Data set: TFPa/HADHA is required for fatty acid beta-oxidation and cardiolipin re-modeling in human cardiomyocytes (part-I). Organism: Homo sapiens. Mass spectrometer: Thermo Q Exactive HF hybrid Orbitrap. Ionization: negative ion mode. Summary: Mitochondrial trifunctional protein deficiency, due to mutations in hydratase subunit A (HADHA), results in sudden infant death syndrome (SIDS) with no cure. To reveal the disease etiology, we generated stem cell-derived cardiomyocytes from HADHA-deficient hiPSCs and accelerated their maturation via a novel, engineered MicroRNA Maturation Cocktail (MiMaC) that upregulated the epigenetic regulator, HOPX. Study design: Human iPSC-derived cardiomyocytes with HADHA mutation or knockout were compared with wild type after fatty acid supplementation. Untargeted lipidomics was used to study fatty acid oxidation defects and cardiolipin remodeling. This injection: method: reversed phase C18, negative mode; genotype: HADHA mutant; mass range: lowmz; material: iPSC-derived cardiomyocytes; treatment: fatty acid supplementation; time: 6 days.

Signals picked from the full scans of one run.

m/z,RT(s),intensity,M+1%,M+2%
365.1174,23,5.2e5,-,-
276.0773,23,5.1e5,-,-
390.1593,23,5.1e5,-,-
168.9885,23,4.6e5,-,-
133.9906,23,3.7e5,-,-
143.0703,23,3.2e5,-,-
433.0170,23,3.0e5,-,-
129.0545,23,2.8e5,-,-
155.0705,23,1.5e5,-,-
211.0971,23,1.5e5,-,-
227.0541,23,9.0e5,-,-
426.9678,23,7.6e5,-,-
543.1654,23,4.9e5,-,-
116.9333,23,4.6e5,-,-
376.2164,23,4.3e5,-,-
675.2086,23,3.2e5,-,-
115.0389,23,2.5e5,-,-
545.1813,23,2.3e5,-,-
521.1063,23,2.3e5,-,-
439.0761,23,2.1e5,-,-
159.1016,23,2.0e5,-,-
241.0290,23,1.9e5,-,-
429.0799,23,1.6e5,-,-
337.0542,23,1.5e5,-,-
396.1061,23,1.3e5,-,-
401.1300,24,7.8e5,-,-
407.1178,24,6.1e5,-,-
340.0801,24,5.9e5,-,-
160.9345,24,4.8e5,-,-
146.0448,24,2.8e5,-,-
242.0791,24,2.6e5,-,-
380.0860,24,2.6e5,-,-
283.1105,24,2.3e5,-,-
292.0724,24,2.1e5,-,-
282.0395,24,2.0e5,-,-
372.1063,24,1.5e5,-,-
115.0752,24,1.4e5,-,-
555.2940,24,1.4e5,-,-
356.1157,24,9.9e5,-,-
106.0398,24,8.5e5,-,-
131.0337,24,6.5e5,-,-
205.0519,24,6.5e5,-,-
519.3172,24,5.6e5,-,-
127.0501,24,5.6e5,-,-
120.0555,24,5.2e5,-,-
149.0445,24,4.9e5,-,-
173.0811,24,3.5e5,-,-
178.0614,24,3.1e5,-,-
125.0232,24,2.8e5,-,-
156.0557,24,2.8e5,-,-
151.0603,25,1.0e6,-,-
344.1352,25,9.1e5,-,-
118.0497,25,6.6e5,-,-
211.0820,25,4.2e5,-,-
301.0930,25,4.0e5,-,-
111.0187,25,3.6e5,-,-
463.3282,25,3.5e5,-,-
262.0696,25,2.8e5,-,-
105.0445,25,2.2e5,-,-
376.0966,25,1.0e6,-,-
232.9751,25,9.3e5,-,-
234.9755,25,8.0e5,-,-
362.0810,25,7.6e5,-,-
128.0035,25,7.6e5,-,-
165.0773,25,6.1e5,-,-
171.0265,25,5.9e5,-,-
250.0696,25,5.4e5,-,-
134.0460,25,5.0e5,-,-
200.0533,25,4.9e5,-,-
201.0249,25,4.6e5,-,-
344.9792,25,4.5e5,-,-
158.9381,25,4.5e5,-,-
358.1511,25,4.5e5,-,-
426.9827,25,3.7e5,-,-
194.9880,25,3.5e5,-,-
141.4773,25,2.5e5,-,-
236.9712,25,2.5e5,-,-
388.9846,25,7.2e5,-,-
238.9937,26,6.6e5,-,-
242.1760,26,4.8e5,-,-
331.0001,26,2.8e5,-,-
129.0044,26,1.9e5,-,-
413.0034,26,1.7e5,-,-
203.0820,26,9.5e5,-,-
246.0747,26,8.6e5,-,-
142.9741,26,7.4e5,-,-
130.9430,26,6.5e5,-,-
263.0972,26,6.5e5,-,-
365.1394,26,5.7e5,-,-
115.9195,26,4.7e5,-,-
255.0096,26,4.4e5,-,-
345.0156,26,4.1e5,-,-
297.1344,26,4.1e5,-,-
244.0646,26,3.9e5,-,-
138.0549,26,3.8e5,-,-
181.0086,26,3.1e5,-,-
263.0127,26,2.8e5,-,-
211.0971,26,2.6e5,-,-
258.0802,26,2.3e5,-,-
427.0184,26,2.3e5,-,-
184.0428,26,2.1e5,-,-
122.0600,26,2.1e5,-,-
228.0640,26,1.9e5,-,-
131.0451,26,1.9e5,-,-
343.1398,26,1.9e5,-,-
360.9896,26,1.9e5,-,-
259.0975,27,1.0e6,9,-
214.0506,27,8.7e5,-,-
174.0552,27,5.1e5,-,-
212.0213,27,5.1e5,-,-
232.0590,27,3.4e5,-,-
101.9325,27,2.6e5,-,-
141.0260,27,2.6e5,-,-
198.0588,27,2.2e5,-,-
248.9967,27,2.2e5,-,-
221.1180,27,2.1e5,-,-
153.0547,27,1.9e5,-,-
159.0554,27,4.4e5,-,-
123.0439,27,4.1e5,-,-
136.0505,27,2.0e5,-,-
115.0753,27,1.5e5,-,-
110.0236,27,1.5e5,-,-
163.0326,27,8.8e5,-,-
135.0441,27,3.5e5,-,-
151.0391,27,3.3e5,-,-
122.0348,27,3.1e5,-,-
197.0714,27,2.3e5,-,-
172.0396,27,2.3e5,-,-
146.0237,27,2.1e5,-,-
146.0349,27,1.8e5,-,-
233.0024,27,1.7e5,-,-
133.0509,27,1.6e5,-,-
240.9937,27,1.3e5,-,-
292.9659,27,1.3e5,-,-
131.0603,28,7.4e5,-,-
144.0444,28,4.3e5,-,-
335.1289,28,3.4e5,22,-
144.0192,28,1.6e5,-,-
123.0552,28,1.2e5,-,-
138.0186,29,7.8e5,-,-
164.0456,29,5.9e5,-,-
232.9751,29,4.0e5,-,-
129.9746,29,3.4e5,-,-
293.1761,29,2.5e5,-,-
165.0400,29,1.8e5,-,-
233.9660,29,1.7e5,-,-
155.0704,29,1.5e5,-,-
133.0396,29,1.4e5,-,-
114.9351,29,5.4e5,-,-
130.0399,29,4.5e5,-,-
254.9116,29,2.2e5,-,-
305.1182,29,1.7e5,-,-
181.9733,29,1.7e5,-,-
250.9565,29,1.4e5,-,-
173.0460,29,1.3e5,-,-
203.0569,29,1.2e5,-,-
116.9273,30,5.5e5,-,-
150.0009,30,4.9e5,-,-
199.0761,30,2.0e5,-,-
215.0323,30,1.4e5,-,-
211.2272,30,1.2e5,-,-
239.1288,30,9.6e5,-,-
250.0478,30,2.5e5,-,-
195.1384,30,1.7e5,-,-
152.0343,31,1.6e5,-,-
215.8995,31,1.4e5,-,-
208.3503,31,1.2e5,-,-
212.1336,31,5.1e5,-,-
143.1066,31,4.7e5,-,-
160.9345,31,1.6e5,-,-
106.0398,32,5.9e5,-,-
212.9261,32,1.3e5,-,-
212.1283,32,5.7e5,-,-
365.1183,32,2.0e5,-,-
402.2609,32,3.3e5,-,-
375.2420,32,2.7e5,-,-
194.9052,32,1.3e5,-,-
185.1110,33,4.3e5,-,-
367.2441,33,1.6e5,35,-
143.9904,33,3.0e5,-,-
241.1806,33,1.9e5,-,-
289.0869,33,1.5e5,-,-
121.9429,33,1.5e5,-,-
143.9145,34,4.6e5,-,-
119.9458,34,4.2e5,-,-
212.1340,34,4.8e5,16,-
381.2286,34,1.4e5,-,-
118.9683,34,1.2e5,-,-
116.9713,35,3.0e5,-,-
212.0557,35,2.0e5,-,-
273.0923,35,4.7e5,26,-
265.1480,36,9.6e5,-,-
173.1036,36,1.4e5,-,-
297.1529,36,6.2e5,18,-
106.0398,36,5.7e5,-,-
117.9275,36,2.9e5,-,-
370.2599,36,1.9e5,-,-
223.0279,36,2.5e5,-,-
218.0056,36,2.3e5,-,-
414.2246,37,2.6e5,-,-
284.9905,37,1.7e5,-,-
202.9868,37,4.4e5,-,-
108.8172,37,2.7e5,-,-
246.9810,37,2.4e5,-,-
456.2487,37,2.0e5,-,-
108.5687,38,5.8e5,-,-
358.2133,38,5.0e5,-,-
289.1792,38,4.8e5,-,-
105.0624,38,4.4e5,-,-
459.2612,38,4.2e5,-,-
105.0646,38,2.3e5,-,-
448.2453,38,2.2e5,-,-
188.9710,38,1.9e5,-,-
108.8194,38,1.4e5,-,-
102.5552,38,2.9e5,-,-
114.9329,38,2.3e5,-,-
809.5204,38,2.3e5,-,-
534.2277,38,6.4e5,47,-
141.0000,38,4.6e5,-,-
134.8935,38,4.5e5,-,-
492.1811,38,3.8e5,-,-
118.0035,38,2.9e5,-,-
171.1381,39,1.0e6,9,-
181.0085,39,1.8e5,-,-
212.1315,39,7.8e5,-,-
143.9145,39,4.8e5,-,-
365.1181,39,2.7e5,-,-
211.2274,39,1.2e5,-,-
473.2179,40,3.7e5,-,-
212.0933,40,2.5e5,-,-
212.0522,40,1.7e5,-,-
143.9902,40,1.6e5,-,-
212.1006,40,1.3e5,-,-
120.0555,41,4.5e5,-,-
299.0807,41,3.6e5,-,-
388.2606,41,2.2e5,-,-
448.2819,41,1.7e5,-,-
393.1719,41,1.7e5,-,-
396.1461,41,1.5e5,-,-
143.9145,41,6.0e5,-,-
225.1855,41,2.3e5,-,-
309.1742,41,2.0e5,-,-
108.0191,41,1.5e5,-,-
212.0208,42,5.8e5,-,-
233.1031,42,2.2e5,-,-
293.1247,42,1.2e5,-,-
212.0968,42,1.4e5,-,-
374.2912,42,6.7e5,23,-
397.2344,42,2.2e5,30,-
350.2466,42,2.0e5,-,-
360.2756,42,1.4e5,-,-
472.3277,42,1.2e5,-,-
162.8382,43,1.8e5,-,-
197.1543,43,1.2e5,-,-
197.0966,43,8.9e5,-,-
340.2493,43,8.4e5,-,-
293.1791,43,8.0e5,15,-
271.2279,43,6.9e5,-,-
212.0152,43,5.0e5,-,-
225.1492,43,3.3e5,-,-
295.2278,43,2.5e5,-,-
407.1876,43,1.7e5,-,-
372.2753,43,1.3e5,-,-
100.9324,44,7.9e5,-,-
453.2356,44,6.7e5,-,-
227.2014,44,4.2e5,-,-
356.2809,44,3.5e5,-,-
297.2436,44,2.1e5,-,-
223.1702,44,1.7e5,-,-
205.1230,44,1.3e5,-,-
139.0390,44,3.4e5,-,-
212.0556,44,2.2e5,-,-
122.0348,45,2.6e5,-,-
181.0086,46,1.3e5,-,-
141.0000,46,4.5e5,-,-
212.1338,46,5.3e5,14,-
116.9333,47,1.3e5,-,-
143.9145,48,5.7e5,-,-
121.9429,49,1.8e5,-,-
100.9323,50,6.7e5,-,-
325.1843,50,5.2e5,21,-
119.9458,52,4.8e5,-,-
313.0786,52,1.5e5,-,-
143.9904,53,2.6e5,-,-
299.0062,54,1.7e5,-,-
215.8948,54,1.3e5,-,-
208.3548,54,1.2e5,-,-
143.9145,54,5.5e5,-,-
116.9713,54,3.1e5,-,-
215.9001,55,1.2e5,-,-
199.1698,55,1.0e6,17,-
569.2315,55,4.8e5,32,-
212.1289,56,6.8e5,-,-
545.1869,56,4.3e5,32,32
211.2296,56,1.7e5,-,-
572.2059,56,3.2e5,34,-
555.2160,56,2.0e5,-,-
273.0924,56,1.7e5,-,-
212.0176,57,7.1e5,-,-
141.0000,58,4.7e5,-,-
143.9145,58,5.0e5,-,-
212.0966,58,1.3e5,-,-
356.2808,58,5.4e5,29,-
353.2124,58,4.2e5,27,-
253.2171,58,2.4e5,-,-
480.3812,58,1.9e5,32,-
466.3650,58,1.9e5,-,-
342.2650,58,1.7e5,-,-
299.2591,58,1.3e5,-,-
212.1322,59,7.2e5,-,-
339.1999,59,6.8e5,25,-
127.0001,59,6.6e5,-,-
106.0398,59,6.0e5,4,-
160.8410,59,2.1e5,-,-
456.3357,59,1.4e5,-,-
233.1544,59,7.3e5,16,-
509.2888,59,2.1e5,32,-
483.3557,59,1.9e5,-,-
297.2435,61,5.7e5,20,-
119.0239,61,2.8e5,-,-
354.2650,61,1.6e5,-,-
500.2787,61,3.5e5,29,-
500.3598,61,1.8e5,17,-
212.0152,62,5.5e5,-,-
212.0523,62,1.5e5,-,-
212.1281,63,5.3e5,-,-
221.1544,63,1.8e5,-,-
303.2331,63,1.6e5,-,-
132.0192,64,5.5e5,-,-
136.8906,64,1.5e5,-,-
212.0218,64,3.6e5,-,-
279.2329,64,2.8e5,25,-
225.1856,64,2.7e5,19,-
250.1449,65,2.9e5,-,-
146.0349,65,1.3e5,-,-
141.0000,67,4.7e5,-,-
213.1855,68,3.6e5,16,-
212.1320,70,7.2e5,11,-
116.9273,71,1.0e6,-,-
212.0151,71,5.5e5,-,-
120.0555,71,4.8e5,-,-
522.2370,71,3.7e5,31,31
628.2852,71,2.6e5,26,-
473.2822,71,1.2e5,-,-
549.2560,72,2.3e5,33,-
486.2604,72,2.0e5,-,-
532.2658,72,1.9e5,36,-
116.0694,72,1.4e5,-,-
929.5656,72,1.3e5,70,-
604.2405,72,1.5e5,-,-
212.0176,72,7.4e5,-,-
546.2817,72,6.2e5,29,-
106.0398,72,5.6e5,-,-
141.0000,73,4.5e5,-,-
212.0900,73,3.4e5,-,-
554.3467,74,1.5e5,19,-
111.0188,74,1.3e5,-,-
100.9324,74,1.0e6,-,-
127.0001,74,6.7e5,-,-
116.9273,75,1.0e6,-,-
165.0400,75,5.5e5,-,-
251.2017,76,3.4e5,22,-
121.0395,76,2.3e5,-,-
301.1597,76,6.7e5,24,-
212.0208,76,5.0e5,-,-
458.3490,76,4.7e5,29,-
554.2893,76,1.8e5,-,-
130.0399,77,4.5e5,-,-
344.2807,78,3.2e5,22,-
212.1284,79,5.6e5,-,-
599.3208,79,4.1e5,34,-
299.2018,79,3.3e5,-,-
212.9271,79,1.3e5,-,-
148.0506,80,2.0e5,-,-
212.0522,80,1.3e5,-,-
106.0398,80,5.7e5,-,-
122.0347,80,2.6e5,-,-
530.3024,80,1.5e5,-,-
158.9381,80,1.2e5,-,-
100.9323,81,9.7e5,-,-
540.3312,81,4.5e5,29,-
208.3530,81,1.3e5,-,-
127.0001,81,7.3e5,-,-
211.2269,81,1.3e5,-,-
566.3471,81,1.3e5,-,-
132.0192,81,4.8e5,7,-
580.3626,81,3.7e5,36,-
452.2784,81,1.7e5,-,-
215.8964,81,1.3e5,-,-
489.2781,82,1.3e5,-,-
122.0347,82,2.7e5,-,-
299.2592,82,1.6e5,-,-
266.1790,82,1.4e5,-,-
212.0967,82,1.2e5,-,-
478.2942,83,1.8e5,-,-
116.9333,83,1.7e5,-,-
299.0062,83,1.7e5,-,-
127.0001,83,7.4e5,3,-
112.9844,84,1.9e5,-,-
106.0398,84,5.1e5,-,-
